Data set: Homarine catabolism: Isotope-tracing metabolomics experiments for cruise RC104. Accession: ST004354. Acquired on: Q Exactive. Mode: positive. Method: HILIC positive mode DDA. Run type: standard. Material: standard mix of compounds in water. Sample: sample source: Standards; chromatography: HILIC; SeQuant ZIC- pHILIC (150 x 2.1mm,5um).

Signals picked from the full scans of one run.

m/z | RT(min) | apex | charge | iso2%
228.0188 | 23.86 | 9.8e3 | - | -
123.1123 | 23.89 | 1.8e4 | - | -
92.0434 | 23.89 | 1.5e4 | - | -
91.0547 | 23.89 | 1.4e4 | - | -
439.9937 | 23.89 | 1.4e4 | - | -
77.0392 | 23.91 | 2.7e4 | - | -
116.9886 | 23.91 | 2.0e4 | - | -
178.0140 | 23.91 | 1.3e4 | - | -
114.1046 | 23.91 | 1.2e4 | - | -
98.9890 | 23.91 | 1.2e4 | - | -
261.9717 | 23.91 | 1.0e4 | - | -
498.9146 | 23.93 | 1.5e4 | - | -
98.0604 | 23.93 | 1.1e4 | - | -
519.8887 | 23.93 | 1.1e4 | - | -
142.0035 | 23.95 | 2.3e4 | - | -
228.1051 | 23.95 | 1.6e4 | - | -
122.9688 | 23.95 | 1.2e4 | - | -
100.0183 | 23.95 | 1.1e4 | - | -
214.1093 | 23.98 | 3.2e4 | - | -
61.0422 | 23.98 | 1.7e4 | - | -
158.1539 | 23.98 | 1.6e4 | - | -
88.1126 | 23.98 | 1.6e4 | - | -
100.0415 | 23.98 | 1.4e4 | - | -
304.9776 | 23.98 | 1.2e4 | - | -
103.5511 | 24.00 | 3.0e4 | - | -
286.9853 | 24.00 | 2.0e4 | - | -
141.0402 | 24.00 | 1.6e4 | - | -
156.1495 | 24.00 | 1.5e4 | - | -
169.1223 | 24.00 | 1.4e4 | - | -
523.8960 | 24.00 | 1.0e4 | - | -
172.1525 | 24.00 | 8.6e3 | - | -
223.0964 | 24.02 | 1.5e4 | - | -
273.9397 | 24.02 | 1.2e4 | - | -
241.0225 | 24.02 | 1.2e4 | - | -
96.0560 | 24.02 | 1.2e4 | - | -
245.0198 | 24.02 | 1.1e4 | - | -
262.0493 | 24.04 | 1.4e4 | - | -
254.9987 | 24.04 | 1.4e4 | - | -
112.0998 | 24.04 | 1.3e4 | - | -
94.0514 | 24.04 | 1.1e4 | - | -
248.0505 | 24.04 | 9.1e3 | - | -
319.1146 | 24.06 | 1.6e4 | - | -
156.9906 | 24.06 | 1.5e4 | - | -
663.8611 | 24.06 | 1.4e4 | - | -
127.0727 | 24.06 | 1.3e4 | - | -
392.2876 | 24.06 | 1.2e4 | - | -
107.0859 | 24.06 | 1.0e4 | - | -
97.9854 | 24.06 | 9.8e3 | - | -
125.0822 | 24.06 | 8.2e3 | - | -
92.0374 | 24.09 | 1.4e4 | - | -
103.0256 | 24.09 | 1.4e4 | - | -
182.0278 | 24.09 | 1.2e4 | - | -
257.1528 | 24.09 | 1.2e4 | - | -
287.9511 | 24.13 | 1.6e4 | - | -
198.9875 | 24.13 | 1.4e4 | - | -
518.8926 | 24.13 | 1.4e4 | - | -
88.0235 | 24.13 | 1.2e4 | - | -
96.0240 | 24.13 | 1.1e4 | - | -
188.9233 | 24.13 | 9.2e3 | - | -
290.9848 | 24.15 | 1.8e4 | - | -
279.1589 | 24.15 | 1.3e4 | - | -
95.0400 | 24.15 | 1.3e4 | - | -
123.0998 | 24.15 | 9.4e3 | - | -
113.0600 | 24.15 | 9.3e3 | - | -
329.9784 | 24.17 | 1.5e4 | - | -
161.0131 | 24.17 | 1.3e4 | - | -
416.9777 | 24.17 | 1.2e4 | - | -
664.8623 | 24.17 | 1.1e4 | - | -
225.2071 | 24.17 | 9.9e3 | - | -
138.9690 | 24.17 | 9.5e3 | - | -
333.0082 | 24.20 | 2.0e4 | - | -
115.0117 | 24.20 | 1.8e4 | - | -
257.9620 | 24.20 | 1.8e4 | - | -
229.9497 | 24.20 | 1.4e4 | - | -
498.9500 | 24.20 | 1.2e4 | - | -
115.5574 | 24.20 | 1.1e4 | - | -
203.0183 | 24.20 | 1.1e4 | - | -
158.1540 | 24.22 | 1.7e4 | - | -
119.9949 | 24.22 | 1.2e4 | - | -
331.9615 | 24.22 | 1.0e4 | - | -
167.1065 | 24.22 | 7.7e3 | - | -
123.0653 | 24.24 | 1.8e4 | - | -
98.9888 | 24.24 | 1.4e4 | - | -
439.9940 | 24.24 | 8.7e3 | - | -
97.0401 | 24.25 | 1.4e4 | - | -
512.8949 | 24.25 | 1.4e4 | - | -
137.0501 | 24.25 | 1.1e4 | - | -
232.1129 | 24.27 | 2.6e4 | - | -
123.1123 | 24.27 | 2.2e4 | - | -
649.8818 | 24.27 | 1.2e4 | - | -
208.9670 | 24.27 | 1.2e4 | - | -
368.9575 | 24.27 | 9.2e3 | - | -
140.0167 | 24.30 | 2.1e4 | - | -
141.1386 | 24.30 | 1.8e4 | - | -
186.1853 | 24.30 | 9.2e3 | - | -
347.9392 | 24.32 | 1.2e4 | - | -
228.0188 | 24.32 | 1.2e4 | - | -
102.0133 | 24.32 | 1.0e4 | - | -
415.9812 | 24.34 | 1.6e4 | - | -
361.9189 | 24.34 | 1.5e4 | - | -
148.9434 | 24.34 | 1.4e4 | - | -
138.9687 | 24.34 | 1.3e4 | - | -
199.9716 | 24.34 | 1.2e4 | - | -
184.0372 | 24.34 | 1.1e4 | - | -
316.9952 | 24.36 | 1.6e4 | - | -
115.0504 | 24.36 | 1.4e4 | - | -
104.0903 | 24.36 | 1.4e4 | - | -
96.0561 | 24.36 | 1.3e4 | - | -
519.8889 | 24.36 | 1.1e4 | - | -
188.9233 | 24.36 | 1.1e4 | - | -
114.0402 | 24.36 | 1.0e4 | - | -
122.9680 | 24.36 | 9.8e3 | - | -
128.0707 | 24.36 | 8.3e3 | - | -
214.9011 | 24.39 | 2.3e4 | - | -
123.0661 | 24.39 | 1.8e4 | - | -
129.0659 | 24.39 | 1.5e4 | - | -
164.1433 | 24.39 | 1.2e4 | - | -
217.9820 | 24.39 | 1.1e4 | - | -
142.0644 | 24.39 | 1.1e4 | - | -
102.0746 | 24.39 | 8.5e3 | - | -
112.0997 | 24.39 | 7.8e3 | - | -
260.9879 | 24.41 | 1.4e4 | - | -
75.0941 | 24.41 | 1.3e4 | - | -
133.0972 | 24.41 | 1.3e4 | - | -
137.0560 | 24.41 | 1.3e4 | - | -
497.9181 | 24.41 | 1.2e4 | - | -
354.9774 | 24.41 | 1.1e4 | - | -
114.0552 | 24.41 | 1.1e4 | - | -
123.0157 | 24.43 | 1.9e4 | - | -
254.9987 | 24.43 | 1.6e4 | - | -
89.0602 | 24.43 | 1.2e4 | - | -
174.9932 | 24.45 | 1.8e4 | - | -
167.0614 | 24.45 | 1.4e4 | - | -
373.9538 | 24.45 | 1.1e4 | - | -
117.0055 | 24.45 | 1.1e4 | - | -
71.0692 | 24.45 | 9.1e3 | - | -
166.0734 | 24.47 | 1.7e4 | - | -
92.0445 | 24.47 | 1.4e4 | - | -
241.1545 | 24.47 | 1.3e4 | - | -
88.1126 | 24.47 | 9.9e3 | - | -
74.5312 | 24.50 | 1.9e4 | - | -
157.1335 | 24.50 | 1.6e4 | - | -
332.0114 | 24.50 | 1.1e4 | - | -
302.9984 | 24.50 | 8.3e3 | - | -
248.0504 | 24.52 | 1.4e4 | - | -
91.0547 | 24.52 | 1.2e4 | - | -
152.0359 | 24.52 | 1.1e4 | - | -
74.0332 | 24.52 | 1.0e4 | - | -
91.0280 | 24.54 | 1.4e4 | - | -
130.0611 | 24.54 | 1.4e4 | - | -
61.0422 | 24.54 | 1.3e4 | - | -
243.0163 | 24.54 | 9.8e3 | - | -
135.0764 | 24.56 | 1.4e4 | - | -
498.9503 | 24.58 | 1.3e4 | - | -
253.9522 | 24.58 | 1.1e4 | - | -
105.0450 | 24.61 | 3.2e4 | - | -
558.9174 | 24.61 | 8.6e3 | - | -
156.9906 | 24.63 | 1.2e4 | - | -
648.8846 | 24.63 | 1.1e4 | - | -
368.9576 | 24.65 | 1.5e4 | - | -
279.1588 | 24.65 | 1.4e4 | - | -
120.0851 | 24.65 | 1.3e4 | - | -
354.9774 | 24.65 | 1.2e4 | - | -
523.8955 | 24.65 | 1.1e4 | - | -
115.0590 | 24.65 | 1.1e4 | - | -
201.0446 | 24.65 | 9.7e3 | - | -
186.1852 | 24.65 | 9.4e3 | - | -
142.0037 | 24.67 | 2.6e4 | - | -
85.0402 | 24.69 | 1.2e4 | - | -
229.9497 | 24.69 | 1.2e4 | - | -
133.0608 | 24.69 | 1.1e4 | - | -
98.9897 | 24.69 | 9.7e3 | - | -
158.0924 | 24.71 | 1.3e4 | - | -
127.0726 | 24.71 | 1.3e4 | - | -
519.8886 | 24.71 | 1.1e4 | - | -
141.0770 | 24.71 | 9.9e3 | - | -
102.0747 | 24.71 | 8.5e3 | - | -
226.0240 | 24.73 | 1.6e4 | - | -
155.0926 | 24.73 | 1.2e4 | - | -
234.1333 | 24.73 | 1.1e4 | - | -
111.5411 | 24.75 | 1.5e4 | - | -
122.9683 | 24.75 | 9.8e3 | - | -
316.9953 | 24.78 | 1.4e4 | - | -
257.1528 | 24.78 | 1.4e4 | - | -
214.9713 | 24.78 | 1.4e4 | - | -
169.0468 | 24.80 | 1.1e4 | - | -
259.0085 | 24.82 | 1.3e4 | - | -
84.0381 | 24.86 | 1.1e4 | - | -
233.1199 | 24.88 | 8.8e3 | - | -
151.0978 | 24.90 | 1.5e4 | - | -
